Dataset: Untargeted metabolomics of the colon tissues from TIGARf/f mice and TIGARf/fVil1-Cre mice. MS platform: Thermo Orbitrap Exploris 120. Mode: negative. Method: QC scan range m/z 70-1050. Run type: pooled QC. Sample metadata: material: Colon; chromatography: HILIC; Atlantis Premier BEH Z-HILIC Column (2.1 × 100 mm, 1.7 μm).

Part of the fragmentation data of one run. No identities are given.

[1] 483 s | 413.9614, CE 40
57.958 (6), 61.989 (46), 105.903 (5), 143.992 (12), 201.072 (46), 202.079 (99), 203.088 (100), 249.956 (18), 331.958 (8)

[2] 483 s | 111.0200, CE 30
89.443 (13), 91.866 (11), 105.596 (11), 111.020 (100)

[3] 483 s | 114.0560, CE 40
72.950 (18), 83.997 (14), 96.416 (15), 114.056 (100)

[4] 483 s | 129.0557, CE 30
52.126 (100), 70.089 (76), 80.370 (82), 85.144 (78), 113.458 (80), 124.603 (77)

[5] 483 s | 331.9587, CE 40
61.988 (49), 143.991 (7), 201.072 (40), 202.056 (8), 202.079 (100), 203.087 (100)

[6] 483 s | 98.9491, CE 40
59.014 (46), 66.174 (4), 98.949 (100)

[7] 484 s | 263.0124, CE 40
59.014 (24), 129.825 (3), 141.018 (9), 155.856 (4), 201.072 (41), 202.079 (100), 202.103 (6), 203.087 (95)

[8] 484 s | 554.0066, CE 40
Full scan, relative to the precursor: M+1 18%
61.989 (15), 143.992 (7), 201.072 (48), 202.056 (3), 202.079 (90), 203.087 (100), 219.081 (3), 385.702 (3)

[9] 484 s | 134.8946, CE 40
66.010 (59), 92.026 (12), 93.021 (30), 108.031 (34), 134.895 (100)

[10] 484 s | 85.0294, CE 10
57.994 (64), 85.030 (100)

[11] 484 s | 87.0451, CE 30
65.762 (52), 68.191 (57), 87.045 (100)

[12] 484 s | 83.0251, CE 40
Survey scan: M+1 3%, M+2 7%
68.002 (6), 83.025 (100)

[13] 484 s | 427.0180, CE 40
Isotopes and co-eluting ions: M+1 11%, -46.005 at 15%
50.899 (3), 59.014 (23), 141.017 (22), 201.071 (43), 202.079 (100), 202.979 (5), 203.087 (97), 223.021 (4), 246.983 (4), 411.019 (4)

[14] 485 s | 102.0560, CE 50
54.181 (35), 61.349 (36), 61.989 (100), 62.342 (43), 74.653 (36)

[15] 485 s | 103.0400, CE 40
76.007 (100), 76.265 (39)

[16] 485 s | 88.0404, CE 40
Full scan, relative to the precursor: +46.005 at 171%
59.061 (4), 62.589 (4), 62.948 (5), 88.040 (100)

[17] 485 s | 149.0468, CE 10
61.988 (89), 63.993 (100), 149.047 (84)

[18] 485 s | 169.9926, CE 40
52.090 (100), 88.690 (100)

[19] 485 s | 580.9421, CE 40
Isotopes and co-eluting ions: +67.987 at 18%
61.988 (16), 107.986 (4), 118.055 (3), 146.966 (14), 201.072 (40), 202.079 (100), 203.087 (99), 334.932 (10), 405.335 (4)

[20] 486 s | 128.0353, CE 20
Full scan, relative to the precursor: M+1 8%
81.076 (3), 128.035 (100)

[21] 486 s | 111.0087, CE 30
68.026 (56), 80.933 (55), 111.010 (100)

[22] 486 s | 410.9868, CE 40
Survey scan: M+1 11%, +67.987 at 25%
59.014 (51), 60.071 (4), 72.887 (4), 102.910 (3), 141.017 (44), 201.071 (46), 202.079 (100), 202.978 (5), 203.087 (90), 246.981 (50), 328.986 (9)

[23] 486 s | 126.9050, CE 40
59.014 (3), 61.988 (5), 100.061 (2), 126.905 (100)

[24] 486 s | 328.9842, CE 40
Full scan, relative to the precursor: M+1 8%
59.014 (47), 62.991 (4), 141.017 (19), 197.057 (3), 201.072 (29), 202.079 (85), 203.087 (100), 246.982 (19), 248.980 (3), 263.073 (3)

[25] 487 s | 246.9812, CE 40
59.014 (34), 116.004 (4), 141.017 (16), 201.071 (37), 202.079 (91), 203.087 (100), 244.807 (3)

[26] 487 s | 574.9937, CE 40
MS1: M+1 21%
59.014 (21), 90.115 (4), 134.106 (4), 141.017 (21), 171.901 (4), 183.220 (3), 201.072 (45), 202.079 (95), 203.087 (100), 246.982 (26), 328.986 (29), 504.763 (4)

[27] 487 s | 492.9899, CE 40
59.014 (22), 100.118 (3), 141.017 (16), 201.071 (48), 202.079 (92), 203.087 (100), 246.982 (22), 319.682 (4), 328.985 (22)

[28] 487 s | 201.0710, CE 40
59.014 (100), 82.951 (4), 201.072 (46)

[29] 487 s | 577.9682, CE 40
61.988 (37), 143.992 (8), 169.098 (3), 201.072 (33), 202.079 (99), 203.087 (100), 249.956 (9), 331.958 (18)

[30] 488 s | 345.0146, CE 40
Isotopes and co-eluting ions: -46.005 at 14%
59.014 (39), 141.017 (33), 201.071 (32), 202.079 (100), 203.087 (93)

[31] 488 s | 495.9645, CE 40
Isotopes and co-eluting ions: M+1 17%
61.988 (34), 73.954 (4), 143.993 (7), 201.049 (6), 201.071 (48), 202.079 (100), 203.087 (97), 249.956 (9), 331.961 (10)

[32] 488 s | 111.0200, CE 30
111.011 (19), 111.020 (100)

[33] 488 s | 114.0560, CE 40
53.638 (15), 66.059 (16), 101.418 (14), 105.994 (18), 109.359 (14), 114.056 (100)

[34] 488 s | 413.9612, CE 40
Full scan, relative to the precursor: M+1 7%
58.002 (3), 61.988 (39), 143.992 (10), 201.072 (40), 202.079 (100), 203.087 (96), 249.955 (11), 352.149 (4)

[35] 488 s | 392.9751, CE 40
61.988 (19), 104.072 (3), 146.966 (11), 201.072 (42), 202.079 (90), 203.087 (100), 265.710 (4), 392.976 (11)

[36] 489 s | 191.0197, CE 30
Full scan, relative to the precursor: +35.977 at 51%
59.671 (85), 60.878 (89), 62.771 (83), 64.431 (87), 67.292 (93), 82.411 (87), 106.990 (100), 181.182 (85)

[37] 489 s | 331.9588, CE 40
61.988 (75), 86.001 (4), 113.954 (4), 143.992 (7), 201.072 (48), 202.079 (100), 203.087 (87), 244.200 (4)

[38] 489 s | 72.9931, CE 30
72.993 (11), 73.030 (100)

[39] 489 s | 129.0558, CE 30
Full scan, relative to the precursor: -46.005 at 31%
54.418 (78), 70.347 (88), 100.531 (75), 110.712 (76), 129.057 (100)

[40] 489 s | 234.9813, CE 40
59.014 (8), 168.990 (13), 200.981 (4), 201.071 (39), 202.079 (84), 203.087 (100), 234.982 (7)

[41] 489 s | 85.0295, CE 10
61.022 (18), 85.030 (100)

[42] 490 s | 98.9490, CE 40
58.942 (4), 59.014 (42), 61.022 (4), 98.949 (100)

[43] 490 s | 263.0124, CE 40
59.014 (41), 84.032 (4), 95.054 (4), 141.017 (11), 201.071 (45), 202.079 (100), 203.087 (100), 255.814 (4)

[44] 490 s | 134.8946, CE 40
66.010 (69), 92.026 (17), 93.021 (32), 99.927 (5), 108.032 (33), 134.895 (100)

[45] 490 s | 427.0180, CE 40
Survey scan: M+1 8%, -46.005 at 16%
59.014 (27), 95.024 (4), 99.858 (4), 141.018 (21), 159.049 (4), 201.072 (52), 202.079 (100), 203.087 (86), 246.982 (13), 416.344 (4)

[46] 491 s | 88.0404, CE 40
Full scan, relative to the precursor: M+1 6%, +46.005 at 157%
88.040 (100)

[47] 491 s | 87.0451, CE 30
53.847 (32), 57.039 (31), 58.962 (41), 67.612 (49), 67.708 (37), 87.045 (100)

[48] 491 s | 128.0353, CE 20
51.133 (2), 51.675 (3), 54.466 (3), 72.189 (3), 74.153 (3), 128.035 (100)

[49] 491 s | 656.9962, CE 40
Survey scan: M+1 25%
59.014 (11), 61.988 (4), 102.070 (4), 141.017 (10), 201.072 (39), 202.079 (100), 202.978 (4), 203.087 (100), 246.982 (17), 328.985 (15), 410.989 (10), 419.841 (4)

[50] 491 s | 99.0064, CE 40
59.014 (100), 59.980 (9), 99.009 (10)

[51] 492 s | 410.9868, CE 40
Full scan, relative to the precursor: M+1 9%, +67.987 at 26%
59.014 (53), 141.017 (41), 167.186 (4), 201.071 (35), 202.079 (95), 202.977 (4), 203.052 (3), 203.087 (100), 228.250 (3), 246.981 (57), 328.986 (12), 342.213 (4)

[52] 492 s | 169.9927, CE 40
54.673 (100), 59.302 (83), 64.481 (96), 77.523 (93)

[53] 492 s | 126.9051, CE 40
59.014 (2), 61.988 (5), 65.096 (2), 74.974 (2), 126.905 (100)

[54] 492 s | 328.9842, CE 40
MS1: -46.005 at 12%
58.061 (4), 59.014 (41), 93.115 (4), 141.017 (22), 201.071 (47), 202.079 (100), 203.087 (93), 246.982 (17)

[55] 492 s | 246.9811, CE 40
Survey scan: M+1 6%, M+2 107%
57.966 (3), 59.014 (50), 141.017 (16), 201.033 (3), 201.072 (44), 202.079 (100), 202.977 (4), 203.087 (96)

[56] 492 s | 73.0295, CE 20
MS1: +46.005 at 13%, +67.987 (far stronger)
67.405 (100), 71.345 (93)

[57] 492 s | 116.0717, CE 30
99.926 (30), 116.072 (100)

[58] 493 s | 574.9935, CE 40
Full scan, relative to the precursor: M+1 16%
59.014 (23), 141.017 (16), 201.072 (42), 202.079 (92), 203.087 (100), 231.963 (3), 246.981 (25), 328.985 (20), 439.518 (4), 479.755 (4)

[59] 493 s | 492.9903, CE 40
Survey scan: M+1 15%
59.014 (21), 108.977 (4), 141.017 (15), 201.071 (46), 202.079 (96), 203.052 (5), 203.088 (100), 246.983 (17), 328.986 (15), 468.366 (4)

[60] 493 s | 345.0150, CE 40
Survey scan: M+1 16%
59.014 (40), 71.030 (4), 141.017 (28), 162.052 (4), 201.072 (45), 202.079 (92), 203.087 (100), 246.982 (5), 253.047 (4)

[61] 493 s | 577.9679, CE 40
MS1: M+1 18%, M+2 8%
61.988 (37), 88.927 (4), 143.992 (8), 155.831 (4), 193.887 (4), 201.071 (43), 202.079 (100), 203.087 (94), 249.955 (10), 331.960 (16), 507.343 (4)

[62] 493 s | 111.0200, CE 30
50.477 (12), 53.752 (10), 61.988 (13), 81.358 (11), 111.020 (100)

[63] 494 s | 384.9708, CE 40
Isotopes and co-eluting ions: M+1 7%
201.072 (41), 202.079 (100), 202.977 (3), 203.087 (100)

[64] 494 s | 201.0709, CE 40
59.014 (100), 80.016 (6), 86.044 (5), 101.972 (6), 201.072 (92)

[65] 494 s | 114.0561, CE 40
53.812 (15), 62.994 (16), 75.148 (19), 98.142 (16), 99.818 (16), 114.056 (100)

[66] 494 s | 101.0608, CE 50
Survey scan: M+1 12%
52.540 (26), 61.988 (100), 85.482 (23), 96.927 (26)

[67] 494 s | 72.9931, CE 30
57.735 (29), 72.993 (100)

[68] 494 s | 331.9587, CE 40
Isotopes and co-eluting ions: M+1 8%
61.988 (39), 129.859 (2), 143.992 (7), 201.072 (39), 202.079 (100), 203.052 (3), 203.087 (96), 219.083 (3)

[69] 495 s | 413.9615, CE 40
61.988 (27), 105.121 (3), 113.951 (3), 143.992 (2), 201.071 (39), 202.079 (81), 202.978 (3), 203.087 (100), 219.082 (4), 249.956 (7), 331.956 (3)

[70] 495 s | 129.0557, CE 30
55.561 (79), 123.525 (81), 129.056 (100)

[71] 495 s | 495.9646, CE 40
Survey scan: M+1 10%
61.988 (18), 115.861 (2), 143.992 (4), 161.119 (3), 201.071 (35), 202.079 (87), 203.087 (100), 222.751 (2), 239.843 (2), 249.957 (4), 299.137 (2), 331.960 (7), 401.071 (2)

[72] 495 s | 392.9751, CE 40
61.989 (11), 146.966 (7), 201.072 (44), 202.079 (100), 203.087 (99), 219.081 (3), 276.071 (2), 392.974 (3)

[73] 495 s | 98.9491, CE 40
59.014 (30), 98.949 (100)

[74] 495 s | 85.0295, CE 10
57.993 (65), 85.029 (100)
